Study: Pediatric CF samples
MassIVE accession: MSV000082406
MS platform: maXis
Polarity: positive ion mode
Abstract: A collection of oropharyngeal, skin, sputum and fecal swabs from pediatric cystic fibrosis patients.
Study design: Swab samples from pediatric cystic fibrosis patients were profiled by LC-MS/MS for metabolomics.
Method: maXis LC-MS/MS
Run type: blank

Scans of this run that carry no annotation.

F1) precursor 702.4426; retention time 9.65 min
223.025 : 19%; 249.002 : 40%; 250.006 : 6%; 251.015 : 6%; 267.014 : 31%; 276.996 : 11%; 287.032 : 6%; 295.007 : 100%; 296.015 : 6%; 297.020 : 5%;
313.019 : 83%; 314.021 : 12%; 315.037 : 19%; 323.075 : 14%; 333.032 : 8%; 351.065 : 9%; 369.080 : 25%; 371.093 : 6%; 379.137 : 6%; 425.146 : 8%;
509.274 : 5%; 651.341 : 5%

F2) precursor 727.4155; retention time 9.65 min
184.077 : 3%; 201.129 : 3%; 267.158 : 3%; 333.198 : 2%; 433.252 : 2%; 461.250 : 3%; 479.257 : 2%; 485.153 : 2%; 561.409 : 3%; 615.297 : 4%;
653.356 : 3%; 668.336 : 3%; 671.350 : 10%; 672.352 : 4%; 723.395 : 6%; 723.513 : 3%; 724.397 : 15%; 724.468 : 7%; 725.410 : 12%; 725.506 : 5%;
725.558 : 3%; 727.414 : 100%

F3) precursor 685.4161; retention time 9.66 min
153.054 : 15%; 179.032 : 30%; 207.024 : 16%; 221.004 : 25%; 223.022 : 37%; 225.039 : 18%; 227.125 : 24%; 249.001 : 56%; 251.016 : 33%; 267.011 : 49%;
268.023 : 17%; 269.026 : 24%; 276.992 : 17%; 295.006 : 90%; 296.006 : 17%; 297.023 : 100%; 298.024 : 14%; 313.018 : 55%; 315.035 : 93%; 387.242 : 15%;
425.144 : 15%; 683.501 : 21%

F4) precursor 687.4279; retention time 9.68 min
179.032 : 10%; 207.029 : 11%; 223.025 : 13%; 225.039 : 21%; 227.128 : 8%; 249.005 : 16%; 251.020 : 9%; 267.016 : 7%; 269.024 : 10%; 283.008 : 6%;
285.096 : 6%; 295.007 : 28%; 297.023 : 100%; 298.024 : 15%; 301.020 : 7%; 313.017 : 12%; 315.033 : 58%; 316.039 : 8%; 333.046 : 10%; 371.093 : 8%;
397.221 : 5%; 685.463 : 6%

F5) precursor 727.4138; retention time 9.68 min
133.086 : 6%; 146.985 : 7%; 183.097 : 6%; 197.116 : 7%; 243.115 : 7%; 334.040 : 7%; 390.097 : 6%; 403.216 : 6%; 433.256 : 10%; 597.270 : 6%;
667.332 : 11%; 668.335 : 6%; 671.357 : 23%; 673.332 : 6%; 723.398 : 24%; 724.395 : 24%; 724.474 : 20%; 724.961 : 8%; 725.389 : 28%; 725.511 : 9%;
725.553 : 14%; 727.409 : 100%

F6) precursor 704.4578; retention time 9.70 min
207.027 : 7%; 223.024 : 11%; 225.039 : 17%; 249.003 : 13%; 251.019 : 6%; 267.013 : 13%; 269.028 : 6%; 295.006 : 21%; 297.023 : 99%; 298.027 : 11%;
313.017 : 16%; 315.034 : 100%; 316.036 : 17%; 323.076 : 8%; 333.042 : 7%; 353.084 : 5%; 369.082 : 9%; 371.096 : 21%; 372.099 : 6%; 427.161 : 15%;
577.260 : 4%; 651.335 : 13%

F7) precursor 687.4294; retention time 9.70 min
179.033 : 8%; 205.014 : 4%; 207.030 : 8%; 223.023 : 7%; 225.039 : 19%; 226.032 : 4%; 249.003 : 6%; 251.020 : 12%; 267.010 : 7%; 269.029 : 11%;
295.005 : 6%; 297.024 : 100%; 298.028 : 8%; 313.018 : 8%; 315.035 : 75%; 316.038 : 18%; 333.042 : 5%; 357.081 : 5%; 371.097 : 7%; 427.158 : 9%;
685.412 : 5%; 685.484 : 4%

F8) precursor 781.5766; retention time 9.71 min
117.091 : 37%; 134.115 : 12%; 175.134 : 26%; 184.071 : 17%; 215.165 : 12%; 233.174 : 43%; 251.187 : 14%; 291.216 : 25%; 349.256 : 16%; 367.264 : 18%;
390.252 : 13%; 393.298 : 72%; 394.300 : 26%; 413.263 : 85%; 414.265 : 13%; 447.286 : 14%; 505.343 : 20%; 723.492 : 24%; 778.485 : 15%; 779.456 : 100%;
779.547 : 18%; 781.586 : 20%

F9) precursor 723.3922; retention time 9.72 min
184.073 : 2%; 287.025 : 1%; 333.038 : 2%; 337.103 : 4%; 413.265 : 4%; 423.199 : 1%; 424.202 : 1%; 521.270 : 2%; 522.280 : 1%; 555.208 : 2%;
593.257 : 2%; 599.425 : 1%; 611.268 : 6%; 612.269 : 2%; 621.320 : 1%; 665.352 : 1%; 667.328 : 18%; 668.331 : 8%; 669.343 : 2%; 721.410 : 4%;
721.498 : 2%; 723.393 : 100%

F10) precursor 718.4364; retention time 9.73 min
184.074 : 10%; 237.002 : 24%; 239.018 : 13%; 239.091 : 31%; 255.009 : 9%; 267.085 : 17%; 281.031 : 12%; 293.066 : 13%; 295.154 : 24%; 311.003 : 9%;
311.075 : 18%; 323.150 : 44%; 325.196 : 9%; 349.128 : 8%; 367.137 : 22%; 395.211 : 7%; 397.217 : 10%; 423.198 : 100%; 424.203 : 23%; 425.202 : 8%;
497.273 : 25%; 525.271 : 19%

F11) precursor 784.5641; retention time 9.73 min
117.090 : 26%; 157.121 : 13%; 175.133 : 37%; 184.071 : 24%; 186.119 : 22%; 233.170 : 15%; 234.178 : 10%; 273.187 : 8%; 291.219 : 12%; 292.217 : 10%;
393.295 : 100%; 394.300 : 25%; 413.263 : 56%; 414.270 : 25%; 445.277 : 8%; 447.291 : 8%; 505.326 : 9%; 563.373 : 15%; 621.410 : 10%; 781.476 : 8%;
781.549 : 9%; 782.561 : 29%

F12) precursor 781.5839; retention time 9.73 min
115.074 : 17%; 117.091 : 22%; 157.120 : 21%; 175.131 : 48%; 215.144 : 20%; 233.176 : 39%; 291.214 : 12%; 349.258 : 14%; 389.253 : 18%; 393.299 : 69%;
394.296 : 14%; 407.293 : 11%; 413.266 : 50%; 505.332 : 25%; 523.387 : 11%; 541.386 : 14%; 563.386 : 11%; 616.458 : 11%; 710.415 : 11%; 778.620 : 11%;
779.458 : 100%; 781.583 : 25%

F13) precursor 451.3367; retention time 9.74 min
109.065 : 21%; 135.079 : 17%; 154.125 : 26%; 184.207 : 39%; 203.188 : 23%; 208.139 : 18%; 253.111 : 22%; 278.114 : 21%; 301.134 : 13%; 310.346 : 18%;
312.361 : 100%; 313.370 : 12%; 355.368 : 23%; 356.288 : 16%; 434.376 : 13%; 436.368 : 16%; 449.514 : 14%; 451.336 : 38%

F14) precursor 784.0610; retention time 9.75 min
99.079 : 24%; 115.077 : 26%; 117.090 : 77%; 157.125 : 57%; 175.132 : 100%; 184.072 : 53%; 186.123 : 39%; 204.153 : 26%; 215.160 : 26%; 233.177 : 84%;
291.216 : 46%; 309.225 : 24%; 389.249 : 52%; 393.299 : 48%; 408.305 : 25%; 413.265 : 53%; 447.289 : 34%; 503.319 : 24%; 679.463 : 23%; 780.456 : 26%;
781.460 : 43%; 784.055 : 25%

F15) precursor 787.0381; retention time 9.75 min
117.091 : 25%; 157.119 : 24%; 175.132 : 27%; 184.072 : 66%; 186.122 : 24%; 215.144 : 12%; 233.172 : 31%; 291.217 : 11%; 393.296 : 16%; 413.263 : 11%;
447.290 : 23%; 503.320 : 12%; 506.333 : 11%; 545.369 : 12%; 563.376 : 24%; 621.417 : 16%; 679.460 : 19%; 737.500 : 19%; 783.559 : 12%; 784.569 : 34%;
785.065 : 14%; 787.042 : 100%

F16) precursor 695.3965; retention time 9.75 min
99.088 : 8%; 123.081 : 12%; 175.128 : 8%; 176.120 : 7%; 189.157 : 8%; 197.155 : 16%; 211.099 : 7%; 229.029 : 12%; 325.195 : 8%; 363.151 : 9%;
397.293 : 7%; 409.218 : 8%; 493.277 : 14%; 521.270 : 11%; 565.264 : 10%; 621.329 : 13%; 639.339 : 8%; 691.484 : 8%; 692.582 : 8%; 693.506 : 12%;
693.581 : 7%; 695.398 : 100%

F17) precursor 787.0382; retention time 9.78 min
115.076 : 12%; 117.091 : 20%; 175.133 : 35%; 184.073 : 38%; 186.124 : 20%; 215.146 : 12%; 233.172 : 25%; 244.167 : 19%; 291.217 : 12%; 389.247 : 20%;
447.292 : 27%; 448.293 : 11%; 505.328 : 15%; 563.375 : 18%; 621.435 : 11%; 679.464 : 23%; 737.505 : 16%; 783.584 : 11%; 784.070 : 13%; 784.564 : 18%;
785.063 : 17%; 787.041 : 100%

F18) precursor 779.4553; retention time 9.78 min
115.075 : 12%; 117.090 : 21%; 157.119 : 14%; 159.138 : 9%; 166.124 : 8%; 175.133 : 27%; 184.072 : 6%; 199.133 : 8%; 233.174 : 15%; 234.176 : 6%;
291.219 : 8%; 349.259 : 7%; 367.265 : 11%; 389.252 : 8%; 407.296 : 9%; 447.286 : 6%; 465.344 : 5%; 505.334 : 11%; 563.383 : 8%; 621.424 : 6%;
737.490 : 6%; 779.454 : 100%

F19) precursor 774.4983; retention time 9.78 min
117.088 : 19%; 175.128 : 21%; 184.073 : 100%; 185.079 : 14%; 233.175 : 22%; 303.056 : 19%; 349.050 : 59%; 367.067 : 29%; 379.168 : 22%; 395.133 : 19%;
405.120 : 28%; 423.122 : 21%; 447.290 : 14%; 461.170 : 17%; 479.191 : 19%; 507.254 : 24%; 535.270 : 28%; 536.257 : 15%; 621.418 : 15%; 770.573 : 14%;
771.517 : 14%; 772.620 : 15%

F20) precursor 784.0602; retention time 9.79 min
115.076 : 25%; 117.090 : 72%; 157.121 : 32%; 175.133 : 74%; 184.070 : 24%; 186.123 : 38%; 204.153 : 18%; 215.142 : 32%; 215.164 : 17%; 233.175 : 100%;
244.166 : 23%; 273.187 : 36%; 291.215 : 39%; 389.252 : 36%; 447.292 : 35%; 465.342 : 17%; 505.336 : 37%; 563.376 : 28%; 621.419 : 30%; 679.461 : 17%;
737.495 : 19%; 784.058 : 37%

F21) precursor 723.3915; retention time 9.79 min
87.050 : 1%; 149.060 : 1%; 184.076 : 1%; 239.086 : 3%; 295.152 : 1%; 324.153 : 1%; 333.037 : 1%; 368.133 : 1%; 424.200 : 2%; 521.264 : 3%;
537.200 : 2%; 593.248 : 1%; 594.254 : 1%; 611.261 : 5%; 612.256 : 1%; 667.333 : 16%; 668.329 : 5%; 669.335 : 2%; 721.420 : 3%; 721.510 : 2%;
721.576 : 1%; 723.392 : 100%

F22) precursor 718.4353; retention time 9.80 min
184.077 : 26%; 237.004 : 25%; 239.091 : 32%; 255.012 : 13%; 264.996 : 13%; 267.084 : 23%; 285.094 : 15%; 293.062 : 14%; 295.154 : 31%; 311.000 : 12%;
311.073 : 18%; 323.147 : 63%; 324.150 : 16%; 349.125 : 32%; 367.139 : 27%; 397.224 : 11%; 423.202 : 100%; 424.198 : 29%; 497.272 : 31%; 498.268 : 11%;
525.270 : 12%; 667.322 : 13%

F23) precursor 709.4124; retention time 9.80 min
133.084 : 2%; 185.117 : 3%; 263.171 : 2%; 269.251 : 2%; 280.198 : 1%; 297.028 : 3%; 315.032 : 3%; 316.038 : 3%; 475.186 : 2%; 579.261 : 2%;
607.339 : 2%; 635.341 : 2%; 651.339 : 2%; 653.345 : 9%; 654.367 : 3%; 706.482 : 2%; 706.545 : 2%; 706.814 : 2%; 707.163 : 3%; 707.404 : 9%;
707.472 : 4%; 709.414 : 100%

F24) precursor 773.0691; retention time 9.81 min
117.089 : 32%; 157.121 : 43%; 175.133 : 28%; 184.072 : 100%; 233.169 : 24%; 291.216 : 30%; 349.254 : 27%; 367.065 : 18%; 389.252 : 17%; 405.116 : 25%;
423.131 : 37%; 425.310 : 17%; 447.295 : 18%; 479.192 : 39%; 507.269 : 19%; 535.258 : 55%; 553.269 : 31%; 609.318 : 44%; 770.541 : 16%; 770.613 : 38%;
771.502 : 15%; 771.566 : 16%

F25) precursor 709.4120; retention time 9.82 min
154.131 : 1%; 167.108 : 2%; 298.026 : 2%; 300.041 : 2%; 316.033 : 2%; 365.132 : 2%; 366.138 : 2%; 413.294 : 2%; 579.284 : 3%; 597.271 : 2%;
600.427 : 2%; 636.341 : 2%; 653.356 : 10%; 654.362 : 3%; 705.554 : 2%; 706.154 : 3%; 706.489 : 6%; 706.812 : 2%; 707.146 : 2%; 707.391 : 9%;
707.475 : 6%; 709.413 : 100%

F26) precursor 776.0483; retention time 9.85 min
117.089 : 31%; 157.121 : 43%; 159.135 : 24%; 175.134 : 92%; 184.072 : 100%; 215.165 : 28%; 233.173 : 73%; 251.181 : 25%; 291.215 : 61%; 367.068 : 48%;
389.255 : 51%; 405.126 : 32%; 408.307 : 30%; 423.129 : 38%; 448.288 : 38%; 479.187 : 23%; 497.205 : 22%; 535.257 : 49%; 679.457 : 30%; 772.620 : 27%;
773.569 : 44%; 773.612 : 73%

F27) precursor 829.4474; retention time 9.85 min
115.075 : 7%; 139.153 : 5%; 171.099 : 6%; 205.105 : 5%; 259.204 : 5%; 273.041 : 7%; 292.221 : 5%; 397.219 : 7%; 407.210 : 6%; 419.244 : 5%;
449.173 : 7%; 528.348 : 5%; 535.320 : 7%; 555.263 : 6%; 570.330 : 7%; 631.544 : 6%; 755.384 : 8%; 825.600 : 9%; 827.484 : 14%; 827.530 : 13%;
827.601 : 19%; 829.448 : 100%

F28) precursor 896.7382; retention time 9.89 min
95.083 : 7%; 99.116 : 6%; 117.092 : 6%; 196.147 : 6%; 201.073 : 4%; 234.176 : 5%; 283.172 : 7%; 283.259 : 100%; 284.266 : 23%; 328.296 : 5%;
415.345 : 12%; 484.377 : 7%; 489.262 : 5%; 667.278 : 5%; 877.627 : 5%; 893.591 : 10%; 893.707 : 5%; 894.434 : 5%; 894.503 : 11%; 894.550 : 6%;
894.625 : 5%; 896.743 : 26%

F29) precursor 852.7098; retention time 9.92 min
117.092 : 3%; 133.084 : 5%; 158.040 : 4%; 165.118 : 3%; 184.075 : 5%; 227.231 : 4%; 257.130 : 4%; 283.262 : 100%; 284.264 : 20%; 291.197 : 4%;
309.273 : 4%; 310.250 : 4%; 381.230 : 4%; 414.287 : 3%; 423.326 : 4%; 652.582 : 3%; 683.476 : 3%; 699.439 : 4%; 717.441 : 3%; 849.478 : 5%;
850.662 : 4%; 852.716 : 20%

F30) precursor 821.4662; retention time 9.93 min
133.083 : 3%; 173.141 : 3%; 175.131 : 3%; 184.076 : 7%; 323.256 : 9%; 327.195 : 4%; 328.203 : 3%; 351.270 : 4%; 383.067 : 4%; 423.327 : 6%;
465.366 : 5%; 510.407 : 4%; 766.395 : 5%; 766.442 : 4%; 787.041 : 4%; 817.600 : 4%; 819.456 : 6%; 819.519 : 4%; 819.554 : 7%; 819.606 : 11%;
819.665 : 4%; 821.462 : 100%

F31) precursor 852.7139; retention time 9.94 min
133.086 : 8%; 141.168 : 5%; 145.100 : 5%; 184.074 : 10%; 205.103 : 4%; 283.262 : 100%; 284.266 : 21%; 327.204 : 4%; 423.326 : 5%; 501.364 : 5%;
507.408 : 7%; 567.440 : 5%; 589.354 : 6%; 702.450 : 5%; 741.457 : 6%; 782.556 : 4%; 807.957 : 6%; 849.560 : 6%; 849.667 : 7%; 850.470 : 5%;
850.604 : 5%; 852.724 : 23%

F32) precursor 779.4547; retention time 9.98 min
115.074 : 6%; 117.090 : 5%; 157.122 : 4%; 175.133 : 8%; 215.160 : 3%; 231.148 : 3%; 233.174 : 3%; 365.134 : 2%; 367.060 : 3%; 425.315 : 3%;
445.267 : 4%; 505.328 : 5%; 621.417 : 3%; 705.379 : 5%; 723.397 : 3%; 775.457 : 3%; 776.460 : 6%; 776.594 : 3%; 777.434 : 4%; 777.486 : 3%;
777.545 : 6%; 779.454 : 100%

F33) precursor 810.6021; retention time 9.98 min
115.077 : 27%; 117.090 : 50%; 157.121 : 24%; 175.132 : 71%; 175.158 : 16%; 186.124 : 37%; 215.140 : 20%; 233.174 : 56%; 234.174 : 16%; 244.163 : 21%;
283.262 : 99%; 284.263 : 19%; 291.218 : 45%; 331.729 : 16%; 349.255 : 25%; 425.311 : 15%; 447.298 : 24%; 563.378 : 33%; 621.417 : 19%; 679.465 : 18%;
808.589 : 39%; 808.684 : 100%

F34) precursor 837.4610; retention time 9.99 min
125.100 : 5%; 163.073 : 5%; 179.149 : 6%; 195.137 : 5%; 209.149 : 5%; 309.277 : 38%; 310.280 : 11%; 312.296 : 7%; 353.296 : 9%; 478.434 : 5%;
735.390 : 11%; 736.386 : 7%; 737.425 : 7%; 783.406 : 5%; 833.453 : 7%; 833.599 : 6%; 834.477 : 5%; 834.593 : 7%; 834.690 : 6%; 835.606 : 15%;
835.723 : 7%; 837.461 : 100%

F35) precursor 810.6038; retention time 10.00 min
101.095 : 25%; 117.090 : 63%; 157.121 : 42%; 175.131 : 100%; 186.126 : 40%; 215.160 : 22%; 233.174 : 79%; 270.706 : 20%; 273.188 : 23%; 283.262 : 72%;
291.214 : 25%; 389.248 : 26%; 447.293 : 22%; 465.335 : 22%; 505.335 : 26%; 563.377 : 29%; 732.545 : 20%; 737.512 : 28%; 807.576 : 24%; 808.601 : 23%;
808.687 : 90%; 810.601 : 31%

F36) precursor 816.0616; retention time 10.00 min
117.090 : 36%; 157.102 : 18%; 157.120 : 13%; 175.133 : 13%; 184.073 : 13%; 186.126 : 31%; 215.146 : 14%; 233.175 : 28%; 244.166 : 15%; 291.219 : 16%;
302.208 : 13%; 389.251 : 14%; 447.292 : 26%; 505.337 : 26%; 563.371 : 22%; 564.385 : 17%; 621.412 : 24%; 679.456 : 26%; 813.083 : 20%; 813.639 : 63%;
814.083 : 16%; 816.060 : 100%

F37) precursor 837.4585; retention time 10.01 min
99.081 : 7%; 184.074 : 9%; 185.118 : 9%; 193.125 : 10%; 236.181 : 6%; 309.276 : 28%; 310.288 : 7%; 311.296 : 9%; 367.196 : 6%; 371.023 : 6%;
459.275 : 6%; 715.321 : 8%; 735.391 : 12%; 767.512 : 8%; 833.545 : 8%; 834.533 : 8%; 834.597 : 9%; 834.706 : 7%; 835.495 : 11%; 835.593 : 31%;
835.694 : 6%; 837.460 : 100%

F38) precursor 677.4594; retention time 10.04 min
109.099 : 9%; 148.115 : 8%; 172.102 : 8%; 174.120 : 9%; 189.098 : 8%; 195.099 : 10%; 211.101 : 11%; 229.128 : 8%; 241.217 : 9%; 260.118 : 10%;
283.264 : 15%; 307.153 : 10%; 337.099 : 20%; 365.134 : 18%; 366.143 : 9%; 421.234 : 9%; 674.453 : 12%; 674.502 : 9%; 675.438 : 10%; 675.479 : 19%;
675.516 : 26%; 677.465 : 100%

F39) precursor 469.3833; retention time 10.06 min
99.084 : 4%; 135.080 : 4%; 153.092 : 3%; 159.073 : 3%; 159.112 : 4%; 162.980 : 5%; 198.160 : 3%; 211.148 : 3%; 213.128 : 4%; 214.167 : 5%;
230.245 : 8%; 261.106 : 3%; 315.133 : 3%; 358.198 : 5%; 373.274 : 3%; 409.219 : 4%; 427.316 : 5%; 434.409 : 3%; 466.381 : 3%; 467.386 : 9%;
469.388 : 100%

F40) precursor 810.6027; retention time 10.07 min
99.079 : 19%; 115.075 : 20%; 117.092 : 83%; 157.121 : 39%; 175.132 : 97%; 186.123 : 55%; 215.145 : 44%; 233.173 : 100%; 244.166 : 38%; 273.185 : 45%;
283.260 : 21%; 291.216 : 57%; 349.257 : 22%; 389.251 : 34%; 447.292 : 32%; 505.335 : 31%; 563.373 : 30%; 621.418 : 30%; 679.463 : 24%; 737.502 : 22%;
808.686 : 48%; 810.603 : 36%

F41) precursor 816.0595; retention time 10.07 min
117.091 : 11%; 157.123 : 12%; 175.132 : 13%; 186.123 : 27%; 215.145 : 21%; 233.174 : 15%; 244.165 : 23%; 273.185 : 14%; 302.206 : 14%; 389.249 : 11%;
447.290 : 18%; 505.334 : 15%; 563.376 : 11%; 621.420 : 10%; 622.419 : 7%; 679.464 : 9%; 737.496 : 8%; 795.544 : 8%; 813.080 : 17%; 813.581 : 35%;
814.083 : 13%; 816.061 : 100%

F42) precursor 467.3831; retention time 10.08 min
98.059 : 84%; 123.115 : 72%; 144.090 : 58%; 157.105 : 49%; 168.135 : 76%; 183.099 : 68%; 186.138 : 100%; 212.241 : 65%; 242.202 : 74%; 269.243 : 76%;
283.268 : 63%; 304.177 : 81%; 310.265 : 91%; 343.182 : 54%; 402.220 : 64%; 414.291 : 72%; 417.368 : 53%; 465.364 : 69%

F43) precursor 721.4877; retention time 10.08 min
86.091 : 4%; 133.081 : 3%; 149.092 : 5%; 165.103 : 3%; 184.073 : 9%; 189.107 : 3%; 195.095 : 3%; 212.097 : 3%; 227.128 : 7%; 273.229 : 3%;
283.264 : 14%; 284.264 : 6%; 291.236 : 4%; 307.260 : 4%; 398.273 : 3%; 437.212 : 8%; 511.398 : 3%; 533.374 : 10%; 718.484 : 3%; 719.414 : 4%;
719.511 : 8%; 721.486 : 100%

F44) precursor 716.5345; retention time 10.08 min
93.072 : 10%; 189.111 : 10%; 227.127 : 46%; 228.133 : 8%; 250.251 : 9%; 262.252 : 100%; 263.250 : 28%; 281.265 : 7%; 283.271 : 8%; 397.221 : 36%;
398.228 : 9%; 415.234 : 29%; 416.235 : 10%; 459.222 : 7%; 504.471 : 7%; 511.396 : 29%; 516.467 : 21%; 517.490 : 7%; 681.486 : 25%; 682.503 : 16%;
713.488 : 7%; 713.556 : 12%

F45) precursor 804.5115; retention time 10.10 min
115.077 : 27%; 117.091 : 28%; 157.122 : 14%; 175.133 : 24%; 233.171 : 26%; 241.030 : 14%; 269.031 : 16%; 283.263 : 70%; 313.019 : 14%; 341.011 : 90%;
342.011 : 22%; 359.025 : 100%; 381.151 : 17%; 389.245 : 15%; 397.074 : 32%; 415.087 : 24%; 447.296 : 17%; 471.144 : 43%; 527.205 : 29%; 679.452 : 14%;
736.533 : 13%; 801.547 : 14%

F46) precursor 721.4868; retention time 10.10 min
97.101 : 6%; 107.087 : 5%; 115.079 : 5%; 129.017 : 5%; 133.083 : 6%; 184.069 : 11%; 189.109 : 5%; 227.130 : 5%; 229.213 : 5%; 245.222 : 5%;
283.263 : 32%; 284.263 : 7%; 309.240 : 6%; 437.212 : 9%; 511.404 : 6%; 512.404 : 6%; 524.347 : 5%; 533.377 : 18%; 701.489 : 5%; 718.478 : 11%;
719.508 : 14%; 721.487 : 100%

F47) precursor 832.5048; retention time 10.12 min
279.085 : 18%; 309.277 : 74%; 335.147 : 13%; 341.013 : 12%; 350.996 : 12%; 351.072 : 16%; 367.038 : 14%; 377.085 : 13%; 379.062 : 14%; 379.135 : 12%;
407.136 : 14%; 435.201 : 11%; 437.211 : 13%; 453.135 : 18%; 481.209 : 32%; 537.264 : 100%; 538.277 : 36%; 583.286 : 11%; 611.342 : 14%; 639.331 : 70%;
640.340 : 19%; 829.625 : 14%

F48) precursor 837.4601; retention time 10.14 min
247.207 : 1%; 309.277 : 21%; 310.275 : 3%; 311.296 : 2%; 351.253 : 1%; 537.241 : 1%; 537.267 : 1%; 635.474 : 1%; 640.341 : 2%; 641.333 : 1%;
777.519 : 1%; 779.406 : 2%; 781.398 : 5%; 782.401 : 3%; 833.476 : 1%; 833.588 : 1%; 834.505 : 1%; 834.617 : 2%; 834.716 : 3%; 835.481 : 20%;
835.712 : 2%; 837.459 : 100%

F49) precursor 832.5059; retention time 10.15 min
279.085 : 20%; 309.277 : 88%; 341.015 : 11%; 351.069 : 17%; 367.035 : 17%; 377.090 : 15%; 407.130 : 12%; 409.220 : 13%; 423.094 : 11%; 435.201 : 15%;
453.143 : 13%; 481.203 : 39%; 509.212 : 11%; 509.274 : 15%; 537.269 : 100%; 538.275 : 36%; 539.277 : 16%; 563.279 : 14%; 611.350 : 13%; 639.333 : 61%;
640.341 : 22%; 829.608 : 13%

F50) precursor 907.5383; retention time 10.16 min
193.123 : 9%; 227.131 : 9%; 227.199 : 8%; 228.240 : 8%; 293.207 : 22%; 323.258 : 14%; 391.244 : 9%; 419.053 : 9%; 463.255 : 8%; 471.306 : 31%;
591.370 : 7%; 715.504 : 8%; 724.650 : 10%; 747.632 : 8%; 840.563 : 14%; 903.508 : 11%; 904.604 : 13%; 904.679 : 14%; 905.532 : 26%; 905.635 : 17%;
905.686 : 16%; 907.541 : 100%

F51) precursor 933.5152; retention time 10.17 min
137.094 : 4%; 155.069 : 4%; 155.104 : 4%; 191.128 : 4%; 195.137 : 4%; 311.236 : 5%; 417.237 : 4%; 420.062 : 5%; 427.312 : 4%; 465.069 : 4%;
467.077 : 12%; 468.083 : 5%; 485.075 : 5%; 522.143 : 4%; 523.162 : 8%; 581.210 : 4%; 597.216 : 5%; 929.668 : 6%; 930.705 : 7%; 931.507 : 6%;
931.664 : 8%; 933.519 : 100%

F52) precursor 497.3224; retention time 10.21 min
85.025 : 10%; 90.089 : 7%; 99.041 : 7%; 105.067 : 8%; 109.098 : 7%; 118.073 : 8%; 133.099 : 12%; 135.079 : 8%; 149.099 : 9%; 151.109 : 11%;
177.092 : 18%; 181.088 : 7%; 193.114 : 7%; 280.231 : 7%; 312.248 : 9%; 331.124 : 7%; 350.287 : 8%; 427.318 : 14%; 459.802 : 7%; 494.386 : 8%;
495.339 : 9%; 497.327 : 100%

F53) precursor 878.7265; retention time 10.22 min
99.082 : 7%; 117.092 : 6%; 133.081 : 6%; 186.125 : 7%; 309.279 : 100%; 310.284 : 10%; 311.293 : 14%; 353.299 : 6%; 451.060 : 9%; 451.353 : 8%;
489.123 : 8%; 505.337 : 7%; 564.196 : 7%; 619.245 : 6%; 739.666 : 6%; 749.423 : 7%; 763.592 : 6%; 808.594 : 6%; 875.576 : 16%; 875.637 : 17%;
876.617 : 8%; 878.722 : 26%

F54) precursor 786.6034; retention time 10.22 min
87.043 : 6%; 184.072 : 100%; 243.211 : 8%; 260.246 : 9%; 291.212 : 6%; 309.278 : 20%; 325.203 : 9%; 337.107 : 10%; 377.372 : 6%; 411.350 : 6%;
471.306 : 11%; 471.349 : 12%; 547.353 : 6%; 572.538 : 6%; 588.530 : 8%; 728.525 : 8%; 782.582 : 10%; 783.483 : 6%; 783.542 : 11%; 783.587 : 29%;
784.560 : 13%; 784.604 : 17%

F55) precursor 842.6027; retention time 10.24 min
117.089 : 36%; 157.120 : 29%; 175.136 : 30%; 186.123 : 27%; 215.140 : 27%; 215.161 : 18%; 233.174 : 57%; 291.211 : 35%; 365.132 : 20%; 389.253 : 30%;
447.290 : 25%; 505.326 : 31%; 563.376 : 40%; 679.461 : 22%; 795.534 : 25%; 838.474 : 32%; 839.454 : 31%; 839.556 : 52%; 839.649 : 100%; 840.602 : 38%;
840.653 : 75%; 842.593 : 86%

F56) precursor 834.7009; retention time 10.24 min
107.085 : 5%; 109.100 : 6%; 175.134 : 13%; 177.110 : 6%; 184.220 : 5%; 233.172 : 5%; 251.128 : 5%; 309.240 : 6%; 309.278 : 100%; 310.279 : 11%;
311.292 : 15%; 335.288 : 6%; 389.247 : 5%; 505.335 : 6%; 509.281 : 5%; 537.267 : 10%; 633.462 : 5%; 831.587 : 10%; 831.637 : 6%; 832.604 : 8%;
832.676 : 5%; 834.698 : 27%

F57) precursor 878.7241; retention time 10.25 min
183.209 : 9%; 251.119 : 9%; 278.202 : 8%; 291.282 : 8%; 292.239 : 10%; 309.277 : 100%; 310.274 : 12%; 311.298 : 11%; 376.983 : 34%; 395.005 : 28%;
451.059 : 12%; 489.118 : 9%; 507.125 : 15%; 563.192 : 9%; 619.243 : 11%; 808.579 : 14%; 820.627 : 9%; 844.590 : 8%; 874.607 : 13%; 875.619 : 8%;
876.650 : 13%; 878.725 : 35%

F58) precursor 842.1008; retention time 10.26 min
117.091 : 54%; 157.122 : 29%; 175.132 : 79%; 186.123 : 36%; 215.142 : 25%; 233.174 : 59%; 234.175 : 19%; 244.163 : 20%; 273.197 : 18%; 291.214 : 26%;
302.206 : 34%; 365.135 : 18%; 389.249 : 42%; 425.315 : 23%; 447.298 : 22%; 505.330 : 21%; 679.452 : 28%; 737.495 : 18%; 839.459 : 20%; 839.567 : 19%;
839.655 : 100%; 842.104 : 33%

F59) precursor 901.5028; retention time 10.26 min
123.042 : 3%; 165.087 : 3%; 184.148 : 3%; 193.154 : 3%; 283.261 : 11%; 284.264 : 6%; 293.130 : 3%; 363.175 : 3%; 413.355 : 3%; 443.242 : 3%;
447.339 : 3%; 605.395 : 3%; 607.276 : 3%; 635.326 : 5%; 806.442 : 3%; 897.661 : 3%; 897.735 : 3%; 898.674 : 5%; 898.737 : 3%; 899.654 : 8%;
899.777 : 3%; 901.507 : 100%

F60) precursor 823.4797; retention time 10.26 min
93.075 : 4%; 121.110 : 4%; 151.111 : 4%; 177.169 : 5%; 184.071 : 9%; 247.188 : 5%; 309.276 : 5%; 325.276 : 4%; 327.200 : 6%; 333.215 : 4%;
355.027 : 5%; 510.405 : 7%; 767.417 : 5%; 803.588 : 4%; 819.523 : 4%; 819.601 : 7%; 820.565 : 4%; 820.631 : 12%; 821.407 : 5%; 821.465 : 5%;
821.620 : 14%; 823.483 : 100%

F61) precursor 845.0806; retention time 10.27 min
117.091 : 16%; 157.124 : 16%; 175.134 : 10%; 186.121 : 14%; 233.174 : 26%; 244.163 : 22%; 291.210 : 10%; 389.248 : 32%; 390.249 : 14%; 447.291 : 13%;
505.345 : 26%; 563.376 : 19%; 621.411 : 11%; 679.467 : 15%; 737.502 : 21%; 795.549 : 25%; 842.102 : 34%; 842.601 : 64%; 842.681 : 11%; 843.116 : 11%;
843.579 : 26%; 845.081 : 100%

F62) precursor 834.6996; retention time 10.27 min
115.079 : 7%; 117.093 : 11%; 133.086 : 12%; 175.130 : 16%; 177.110 : 13%; 183.210 : 10%; 234.181 : 7%; 271.259 : 7%; 309.278 : 100%; 310.277 : 21%;
311.298 : 11%; 335.148 : 7%; 337.235 : 8%; 349.264 : 12%; 351.181 : 7%; 369.004 : 9%; 735.389 : 14%; 777.552 : 6%; 831.547 : 9%; 831.628 : 10%;
832.578 : 14%; 834.696 : 44%

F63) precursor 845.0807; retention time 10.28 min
99.083 : 11%; 117.090 : 15%; 157.121 : 14%; 186.123 : 18%; 215.146 : 17%; 233.173 : 16%; 273.184 : 14%; 291.210 : 11%; 302.204 : 10%; 389.253 : 24%;
447.292 : 20%; 503.320 : 11%; 505.333 : 22%; 563.373 : 17%; 621.416 : 11%; 679.455 : 10%; 737.506 : 15%; 795.543 : 13%; 842.106 : 22%; 842.601 : 47%;
843.098 : 20%; 845.081 : 100%
